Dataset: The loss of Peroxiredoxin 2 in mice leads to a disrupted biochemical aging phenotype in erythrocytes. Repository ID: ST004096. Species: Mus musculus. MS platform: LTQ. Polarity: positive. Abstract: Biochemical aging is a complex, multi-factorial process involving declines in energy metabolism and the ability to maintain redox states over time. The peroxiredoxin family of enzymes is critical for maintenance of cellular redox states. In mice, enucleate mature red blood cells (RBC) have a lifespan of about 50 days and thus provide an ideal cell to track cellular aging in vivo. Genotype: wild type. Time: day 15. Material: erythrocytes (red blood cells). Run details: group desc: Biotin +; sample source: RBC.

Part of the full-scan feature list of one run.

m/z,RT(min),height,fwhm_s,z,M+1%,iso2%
556.3,4.72,1.2e4,2,-,-,-
710.0,4.72,1.1e4,3,-,-,-
425.3,4.72,9.2e3,8,-,-,-
727.1,4.72,7.6e4,2,-,-,-
716.0,4.72,6.7e4,2,1,48,-
445.3,4.72,5.5e4,4,-,-,-
582.6,4.72,2.0e4,2,-,-,-
118.2,4.72,1.9e4,8,-,-,-
572.6,4.72,1.9e4,4,-,-,-
573.5,4.72,1.8e4,3,-,-,-
408.5,4.72,1.7e4,6,-,-,-
144.2,4.72,1.4e4,10,-,-,-
345.2,4.72,1.4e4,3,-,-,-
423.2,4.72,1.1e4,4,-,-,-
476.4,4.72,1.1e4,4,-,-,-
440.2,4.73,7.0e4,2,-,-,-
586.2,4.73,6.9e4,3,-,-,-
587.2,4.73,4.5e4,2,1,43,-
729.5,4.73,2.9e4,2,1,18,-
733.7,4.73,2.5e4,2,-,-,-
582.0,4.73,2.4e4,4,-,-,-
570.4,4.73,1.2e4,3,-,-,-
725.2,4.73,1.1e4,5,-,-,-
738.1,4.74,6.7e4,2,-,-,-
583.8,4.74,3.7e4,1,-,-,-
591.1,4.74,2.3e4,2,-,-,-
728.8,4.74,2.1e4,3,-,-,-
599.5,4.74,4.8e4,2,-,-,-
744.8,4.74,3.9e4,2,-,-,-
600.8,4.74,3.8e4,2,-,-,-
740.8,4.74,3.1e4,2,-,-,-
592.1,4.74,3.0e4,3,1,48,-
589.3,4.74,2.4e4,2,-,-,-
222.2,4.74,2.0e4,6,-,-,-
410.6,4.74,1.9e4,3,-,-,-
736.5,4.74,1.4e4,2,-,-,-
466.8,4.74,1.1e4,2,-,-,-
760.1,4.75,6.7e4,2,-,-,-
616.9,4.75,4.9e4,2,-,-,-
618.0,4.75,4.6e4,2,-,-,-
609.4,4.75,4.0e4,2,-,-,-
751.4,4.75,3.6e4,2,-,-,-
410.1,4.75,3.5e4,8,-,-,-
763.0,4.75,3.5e4,2,1,22,-
453.9,4.75,3.3e4,11,-,-,-
521.4,4.75,2.4e4,4,1,50,-
597.5,4.75,2.4e4,2,-,-,-
413.2,4.75,2.4e4,3,-,-,-
812.1,4.75,2.4e4,2,-,-,-
433.2,4.75,2.2e4,8,-,-,-
739.8,4.75,2.1e4,2,-,-,-
769.8,4.75,2.0e4,2,-,-,-
303.2,4.75,1.8e4,17,-,-,-
698.6,4.75,1.4e4,4,-,-,-
429.3,4.75,1.3e4,3,-,-,-
310.2,4.75,1.3e4,9,-,-,-
347.1,4.75,1.2e4,11,-,-,-
377.0,4.75,1.2e4,4,-,-,-
475.4,4.75,1.2e4,5,-,-,-
423.0,4.75,1.2e4,3,-,-,-
504.3,4.75,1.1e4,10,-,-,-
428.3,4.75,1.0e4,2,-,-,-
615.2,4.76,5.6e4,3,-,-,-
626.5,4.76,5.5e4,2,-,-,-
606.8,4.76,4.6e4,2,-,-,-
610.3,4.76,4.1e4,2,-,-,-
608.1,4.76,3.7e4,2,-,-,-
598.0,4.76,2.8e4,2,-,-,-
527.2,4.76,2.3e4,4,-,-,-
625.1,4.76,2.2e4,4,-,-,-
397.9,4.76,1.3e4,4,-,-,-
509.5,4.76,1.2e4,5,-,-,-
782.1,4.77,7.8e4,2,1,65,-
625.9,4.77,6.2e4,2,-,-,-
619.1,4.77,5.1e4,2,-,-,-
777.8,4.77,4.6e4,2,-,-,-
632.1,4.77,3.4e4,3,-,-,-
264.2,4.77,1.3e4,4,-,-,-
439.5,4.77,1.1e4,2,-,-,-
510.1,4.77,1.0e4,5,-,-,-
804.2,4.77,6.9e4,2,-,-,-
533.3,4.77,5.8e4,2,-,-,-
627.9,4.77,5.6e4,3,-,-,-
624.6,4.77,5.5e4,2,-,-,-
795.2,4.77,5.0e4,2,-,-,-
633.2,4.77,4.8e4,2,-,-,-
794.3,4.77,4.4e4,3,-,-,-
788.8,4.77,3.4e4,1,-,-,-
255.2,4.77,2.6e4,5,-,-,-
517.7,4.77,2.2e4,2,-,-,-
525.2,4.77,2.0e4,2,-,-,-
790.9,4.77,1.5e4,3,-,-,-
801.0,4.77,1.2e4,3,-,-,-
358.1,4.77,1.0e4,3,-,-,-
636.7,4.78,7.7e4,2,-,-,-
644.2,4.78,6.9e4,2,-,-,-
805.3,4.78,6.4e4,2,1,60,-
307.1,4.78,5.8e4,2,1,29,-
634.2,4.78,5.4e4,4,-,-,-
624.0,4.78,5.3e4,3,-,-,-
